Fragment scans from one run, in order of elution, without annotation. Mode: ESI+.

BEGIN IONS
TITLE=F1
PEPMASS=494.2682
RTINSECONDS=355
95.088 55
96.102 61
97.013 47
133.099 47
158.964 45
173.131 45
190.152 46
191.127 50
224.111 78
225.110 48
226.108 48
242.930 46
250.126 96
256.075 46
268.104 53
269.141 43
280.009 45
317.212 57
344.255 85
345.260 73
352.979 62
353.207 48
365.151 45
367.238 45
373.199 47
380.838 45
382.217 86
414.766 49
418.210 51
440.207 48
449.171 45
452.145 64
461.279 45
492.218 100
492.303 45
492.716 55
END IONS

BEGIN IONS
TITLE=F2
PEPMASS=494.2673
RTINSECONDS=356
92.884 19
103.056 19
119.089 27
125.038 19
141.032 20
171.113 21
183.073 23
212.086 19
220.937 19
224.109 100
225.116 23
227.196 19
242.993 22
250.128 25
251.122 19
260.167 29
261.106 23
273.162 24
290.142 24
303.079 27
303.166 27
341.396 21
344.255 39
355.684 19
376.220 19
382.164 23
382.210 55
394.201 24
395.003 22
399.302 21
402.673 24
415.194 23
428.195 20
475.284 21
492.227 28
492.310 38
END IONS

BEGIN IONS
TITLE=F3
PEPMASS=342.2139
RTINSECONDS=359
121.065 58
155.084 49
163.081 50
173.131 50
174.982 45
189.069 36
191.102 49
197.116 42
210.850 55
213.046 54
217.126 47
253.191 40
255.171 41
263.116 40
265.179 100
267.215 45
283.238 46
285.221 43
297.067 46
299.201 39
309.144 47
322.676 49
323.703 42
326.070 45
340.107 49
END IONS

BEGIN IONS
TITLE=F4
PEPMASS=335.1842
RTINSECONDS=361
105.069 15
115.052 19
136.054 15
142.085 18
155.084 16
163.072 18
171.074 18
173.136 18
182.052 18
197.024 17
201.118 24
202.022 19
235.061 18
235.129 18
248.104 20
251.055 21
259.106 20
260.280 21
265.189 24
288.190 17
292.067 15
292.118 17
294.234 17
295.165 100
296.172 30
301.218 23
310.949 15
312.080 15
313.174 30
317.220 15
319.083 21
323.113 19
333.145 19
333.197 18
333.236 18
END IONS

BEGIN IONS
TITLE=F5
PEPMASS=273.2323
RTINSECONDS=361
52.063 11
88.110 8
98.057 11
128.976 13
129.074 9
131.084 9
143.080 11
145.063 9
157.060 12
157.099 16
159.119 8
167.947 9
170.112 12
173.129 10
175.077 10
185.093 13
186.096 9
190.020 9
197.035 14
197.136 20
198.140 11
199.068 10
211.116 9
212.154 22
213.165 8
225.129 17
227.133 9
227.178 15
230.964 12
232.082 10
239.134 9
240.150 54
241.161 12
255.171 100
256.178 16
260.100 10
END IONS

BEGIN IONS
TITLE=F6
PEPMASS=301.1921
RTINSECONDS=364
129.020 38
133.100 53
134.103 38
156.090 53
159.118 42
160.988 81
163.994 43
177.164 42
182.127 49
184.034 50
187.146 43
198.115 64
199.142 42
205.208 38
211.163 47
217.048 51
220.935 41
235.059 45
243.074 37
244.124 50
253.068 67
254.089 44
258.054 47
261.040 73
262.136 50
263.168 40
268.209 37
269.187 52
273.221 38
279.050 47
281.050 45
281.190 39
285.222 43
297.067 100
298.187 38
299.196 76
END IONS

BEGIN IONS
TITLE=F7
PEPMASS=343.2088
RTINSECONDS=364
100.070 26
111.010 27
121.065 31
134.982 28
136.117 31
137.097 29
148.085 24
149.050 25
155.089 35
170.110 26
173.134 26
195.079 27
199.979 25
200.191 26
211.146 35
217.049 26
231.143 28
232.242 27
233.110 28
243.071 31
245.148 55
245.216 30
265.175 28
271.963 28
279.050 25
287.161 25
297.060 70
301.141 100
302.066 25
304.922 26
315.167 25
316.873 30
325.204 32
330.133 27
341.061 28
341.093 28
END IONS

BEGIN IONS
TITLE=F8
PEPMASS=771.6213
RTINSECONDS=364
96.085 47
107.092 37
136.080 48
161.129 37
167.071 47
200.157 52
220.084 40
220.119 39
228.178 43
231.127 40
236.125 42
246.133 38
248.208 39
274.160 38
277.150 82
324.184 40
328.184 46
329.219 44
335.122 72
336.123 38
340.155 37
343.194 49
345.198 42
350.234 41
351.095 39
363.181 40
370.867 40
376.225 100
456.167 42
461.274 43
476.214 44
480.204 49
691.749 42
692.419 43
768.476 46
769.460 50
END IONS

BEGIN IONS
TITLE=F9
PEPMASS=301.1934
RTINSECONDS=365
55.990 20
60.999 23
84.908 19
91.885 25
116.051 24
129.069 23
130.082 21
135.121 25
144.994 28
147.084 25
149.019 21
149.104 25
155.079 17
165.017 21
166.945 20
172.109 19
179.052 20
193.100 24
210.903 19
228.253 28
229.153 22
235.064 24
235.205 20
236.061 23
237.077 21
239.060 34
241.859 18
245.074 56
253.086 18
261.044 39
264.280 20
279.049 36
280.189 22
297.059 42
299.068 25
299.197 100
END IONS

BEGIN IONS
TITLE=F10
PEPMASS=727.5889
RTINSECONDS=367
100.076 18
135.026 19
137.064 22
196.117 20
205.194 21
208.034 18
225.042 21
226.109 18
252.107 19
253.157 19
261.145 19
275.119 19
287.154 23
292.262 20
310.213 21
335.125 100
338.143 19
343.147 44
344.157 19
345.147 27
351.147 21
368.220 23
375.202 21
397.095 21
405.242 22
407.186 19
411.213 22
413.236 19
419.182 32
420.240 21
455.364 21
569.741 19
579.774 19
615.932 21
640.123 19
725.399 22
END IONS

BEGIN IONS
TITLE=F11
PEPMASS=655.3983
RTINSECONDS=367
54.040 1
111.018 1
119.085 1
156.136 1
156.894 1
157.018 1
157.144 1
172.117 2
187.008 2
207.068 1
243.072 3
245.074 1
280.149 1
285.092 1
288.918 1
310.186 1
323.136 2
324.148 1
335.123 8
336.129 2
342.154 5
343.147 100
344.149 18
345.142 13
346.139 2
347.145 2
359.154 1
368.212 1
388.187 1
595.048 1
623.308 1
636.307 1
651.710 1
652.382 1
653.322 2
653.799 1
END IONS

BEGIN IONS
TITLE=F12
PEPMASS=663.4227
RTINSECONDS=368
133.084 5
151.108 5
156.137 6
171.111 5
179.049 5
235.138 4
236.076 6
241.132 7
252.990 4
261.170 4
286.093 4
298.098 4
310.177 4
316.204 5
333.287 4
335.127 7
337.229 4
339.150 5
343.148 100
344.150 33
344.193 6
345.149 13
346.279 5
349.131 6
349.236 4
349.285 4
351.096 48
351.219 5
352.101 9
358.219 4
366.138 4
398.993 5
491.252 5
530.796 5
596.185 5
661.449 5
END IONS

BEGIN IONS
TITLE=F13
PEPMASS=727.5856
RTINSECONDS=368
116.052 26
126.040 20
139.115 20
202.081 19
243.124 24
243.148 19
262.172 19
265.978 23
277.166 22
309.726 19
310.179 24
320.108 19
335.123 74
336.131 19
339.220 19
342.243 20
343.150 100
344.154 24
345.158 19
350.711 28
351.162 20
383.184 20
387.055 22
394.245 19
405.186 24
416.232 19
419.185 78
426.189 20
431.085 20
446.246 22
455.236 20
463.172 19
515.246 20
612.106 21
658.877 21
684.733 21
END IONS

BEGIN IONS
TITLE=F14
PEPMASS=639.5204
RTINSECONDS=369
109.047 43
115.055 42
133.063 36
133.081 44
133.100 39
161.041 43
172.115 92
177.127 40
194.100 45
208.106 41
222.087 45
276.127 39
301.136 42
323.213 38
326.177 40
327.154 92
327.182 40
328.158 45
328.193 72
330.182 41
331.085 41
335.124 100
336.138 44
337.134 39
343.145 93
344.116 43
351.104 76
363.255 45
374.209 39
418.216 40
434.847 38
498.317 37
507.125 37
572.633 48
581.299 37
608.348 44
END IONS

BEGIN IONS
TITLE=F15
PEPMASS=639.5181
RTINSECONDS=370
156.137 49
170.016 45
181.143 55
207.131 59
217.162 57
237.123 59
245.151 56
247.168 83
256.145 47
298.081 55
301.163 50
302.142 49
319.108 45
322.237 45
324.219 68
325.134 50
327.149 48
328.191 84
329.204 56
335.123 100
344.149 50
357.123 82
359.120 51
360.221 66
361.098 45
361.139 45
362.173 55
376.223 75
430.265 55
460.051 53
466.196 45
554.289 49
581.255 47
600.297 50
633.705 55
636.347 81
END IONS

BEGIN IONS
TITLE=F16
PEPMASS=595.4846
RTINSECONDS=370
96.050 32
96.091 38
119.046 45
135.123 43
137.068 40
172.120 32
181.091 55
199.153 44
203.005 35
245.129 32
285.141 38
286.153 34
288.107 32
288.930 32
290.166 41
301.142 46
306.213 39
310.176 52
317.112 100
322.126 34
322.233 35
335.127 52
358.004 43
361.151 33
383.196 34
416.215 38
432.688 36
443.207 36
463.245 35
473.222 38
498.774 40
528.341 33
567.211 33
592.352 33
593.248 37
593.316 51
END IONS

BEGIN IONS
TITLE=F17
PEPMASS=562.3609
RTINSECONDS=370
109.103 33
131.824 28
134.098 28
156.138 30
158.067 34
159.112 32
183.057 28
185.136 28
187.088 38
202.115 52
209.135 38
244.135 34
250.103 34
260.209 29
276.206 31
287.154 29
288.163 34
290.021 30
301.139 34
311.167 30
312.196 28
328.122 40
329.215 34
333.097 34
335.129 57
339.157 36
360.240 33
398.228 36
438.181 33
454.421 35
466.183 30
542.324 38
545.424 34
547.332 100
548.340 39
560.355 55
END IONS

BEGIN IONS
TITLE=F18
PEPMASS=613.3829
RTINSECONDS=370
102.046 1
105.033 1
107.086 2
184.028 2
185.109 2
186.172 1
196.943 2
222.099 2
256.301 2
257.213 2
267.147 2
288.136 2
288.920 1
289.181 2
299.196 3
300.211 2
301.139 28
302.142 7
310.174 1
313.182 2
326.880 1
332.219 1
334.119 2
334.235 2
335.124 100
336.127 24
337.130 6
338.123 4
343.148 2
344.134 2
417.137 2
475.202 2
478.235 1
593.306 1
611.329 2
611.386 2
END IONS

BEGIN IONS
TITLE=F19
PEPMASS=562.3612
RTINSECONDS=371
74.980 34
156.135 64
165.092 33
188.102 33
195.029 33
201.776 33
202.121 89
213.998 38
227.956 34
234.091 56
235.146 31
244.126 31
245.085 33
248.113 31
254.126 31
256.133 31
257.140 32
287.171 59
290.112 43
301.137 100
302.151 39
316.200 32
318.108 44
359.033 32
363.117 33
416.077 36
436.189 33
509.268 36
515.295 32
517.226 36
544.253 85
545.034 35
545.269 42
547.274 39
547.340 53
560.313 46
END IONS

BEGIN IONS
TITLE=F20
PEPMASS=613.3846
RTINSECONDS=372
59.035 3
127.950 2
163.075 2
200.951 3
209.141 3
224.111 2
234.120 2
235.068 2
243.254 3
246.964 3
256.212 3
265.121 3
265.176 2
273.221 3
299.197 3
300.204 2
300.950 2
301.141 34
302.147 10
303.190 4
331.192 3
332.227 3
335.124 100
335.182 2
336.127 32
337.130 5
342.162 2
343.149 2
344.149 2
361.234 3
384.194 2
471.194 3
505.248 2
563.053 3
570.092 2
611.357 3
END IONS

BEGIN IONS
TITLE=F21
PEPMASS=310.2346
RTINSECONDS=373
45.914 42
105.067 49
137.096 54
149.022 100
162.050 52
167.033 52
195.054 72
205.075 54
208.080 45
221.041 49
223.147 44
230.203 64
248.085 45
249.070 56
249.881 51
250.936 59
269.125 66
283.122 61
287.070 45
300.198 67
307.171 53
308.173 33
END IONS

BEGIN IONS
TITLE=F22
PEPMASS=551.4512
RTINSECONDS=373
102.050 71
127.038 58
128.054 68
158.067 58
165.084 64
191.117 100
194.113 57
194.913 74
199.094 64
200.134 59
211.143 78
212.143 64
218.072 68
227.085 59
227.127 57
245.141 67
284.167 62
301.142 74
311.821 71
328.173 77
353.066 59
359.969 64
381.259 61
383.314 71
394.676 58
413.294 62
417.150 64
437.195 64
440.250 65
465.119 96
491.327 71
521.207 67
548.297 94
549.214 58
549.264 75
549.336 61
END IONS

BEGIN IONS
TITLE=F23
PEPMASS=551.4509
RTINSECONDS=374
128.061 52
153.051 45
154.082 52
158.110 43
174.091 43
194.098 41
201.109 47
217.009 47
220.994 46
221.065 40
225.116 48
226.025 41
232.087 43
233.071 42
234.132 40
236.140 42
236.161 41
291.015 43
301.136 97
328.158 43
335.131 51
345.158 48
345.198 44
393.064 40
418.895 46
426.193 50
441.294 100
452.167 40
458.230 41
471.202 41
479.254 48
484.198 41
486.153 50
518.136 42
536.999 45
542.950 40
END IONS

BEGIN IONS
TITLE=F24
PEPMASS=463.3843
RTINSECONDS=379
122.050 73
127.040 68
128.038 68
147.110 66
151.108 65
158.927 66
170.061 65
186.083 66
199.095 63
209.132 66
214.093 77
215.169 61
219.066 74
219.092 65
221.159 69
222.093 65
229.068 66
239.023 68
243.052 81
283.172 68
299.078 71
300.232 63
312.200 65
344.193 63
362.131 65
363.306 68
367.105 63
383.165 71
383.220 100
387.262 71
397.075 82
398.925 95
418.154 81
432.203 69
450.750 66
460.289 97
END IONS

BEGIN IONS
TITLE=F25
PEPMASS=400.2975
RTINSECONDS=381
103.056 9
109.065 10
119.087 10
120.086 16
147.118 15
156.087 9
158.060 9
173.121 10
173.126 9
179.132 9
187.108 10
203.135 9
207.099 9
211.146 9
215.099 10
227.106 9
251.162 100
259.895 10
262.903 10
279.920 10
285.834 10
299.151 9
301.138 50
302.142 25
315.199 11
325.679 11
335.126 19
340.074 9
347.235 10
354.193 9
381.320 10
390.209 11
398.173 16
400.296 26
END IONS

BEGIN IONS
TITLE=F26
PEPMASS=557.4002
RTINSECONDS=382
117.027 41
123.044 48
129.067 61
139.133 49
145.107 43
171.121 41
181.072 100
182.074 41
190.086 38
193.136 51
213.041 41
214.050 84
219.016 40
227.055 52
227.145 47
230.106 47
235.098 41
236.128 46
269.321 44
280.096 41
282.904 41
293.106 56
316.179 59
318.128 40
323.117 41
356.176 39
375.183 40
395.087 41
400.231 93
407.191 49
447.205 49
476.188 39
498.699 40
536.330 41
544.324 40
555.234 65
END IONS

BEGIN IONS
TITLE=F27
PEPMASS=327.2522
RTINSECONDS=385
131.049 12
135.114 7
139.108 6
149.057 6
159.120 6
173.131 13
175.019 8
177.121 6
183.082 7
197.030 7
197.094 8
199.102 6
205.085 6
208.068 7
209.149 8
229.088 7
243.100 18
243.154 9
244.061 6
249.136 8
257.120 7
265.159 14
267.171 8
269.213 6
271.130 6
277.153 8
278.071 7
283.209 7
285.171 7
289.157 9
293.218 7
304.287 6
309.187 6
310.195 9
325.157 100
325.217 12
END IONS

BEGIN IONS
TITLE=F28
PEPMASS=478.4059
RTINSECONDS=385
91.052 43
131.094 35
143.107 34
153.027 34
154.980 40
171.116 34
177.084 35
182.022 43
189.040 36
209.069 39
210.137 54
221.053 37
225.086 35
229.069 43
234.102 42
251.176 40
283.055 34
301.101 37
310.213 34
329.206 53
330.151 36
340.085 44
347.139 39
369.236 37
376.205 45
377.078 36
385.385 41
389.211 34
399.212 71
400.225 47
416.199 36
423.252 37
431.219 39
434.260 100
449.288 35
457.072 36
END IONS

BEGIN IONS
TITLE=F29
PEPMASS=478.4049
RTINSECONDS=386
124.015 50
133.063 41
150.841 44
158.097 46
164.923 41
173.058 41
175.111 40
179.201 55
206.095 40
213.172 49
227.109 45
247.177 41
251.166 42
253.073 47
279.085 44
323.185 41
326.146 57
327.168 41
328.195 41
331.237 45
346.805 38
359.138 38
392.181 43
397.101 40
399.378 41
400.214 45
413.686 41
434.261 100
448.271 52
450.289 57
454.162 43
456.149 42
456.251 39
475.549 38
476.212 40
476.320 60
END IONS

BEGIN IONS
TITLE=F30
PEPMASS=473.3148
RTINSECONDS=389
100.032 3
161.063 3
162.024 3
171.063 33
172.062 3
180.069 63
181.069 3
182.063 5
189.074 11
212.066 3
225.118 3
255.065 3
283.020 3
283.125 7
287.069 3
310.093 3
319.135 5
322.104 3
322.147 100
322.273 5
323.153 15
323.654 5
324.150 4
325.093 3
326.144 3
341.124 3
359.134 3
360.115 3
364.235 3
373.109 4
377.139 4
389.198 3
395.168 3
470.286 4
471.200 4
471.282 4
END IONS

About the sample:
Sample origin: Cyanobacteria
Instrument: maXis
Preparation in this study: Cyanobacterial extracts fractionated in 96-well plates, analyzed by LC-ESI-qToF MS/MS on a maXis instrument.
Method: LC-ESI-qToF MS/MS, maXis
Study: Cyanobacteria
MassIVE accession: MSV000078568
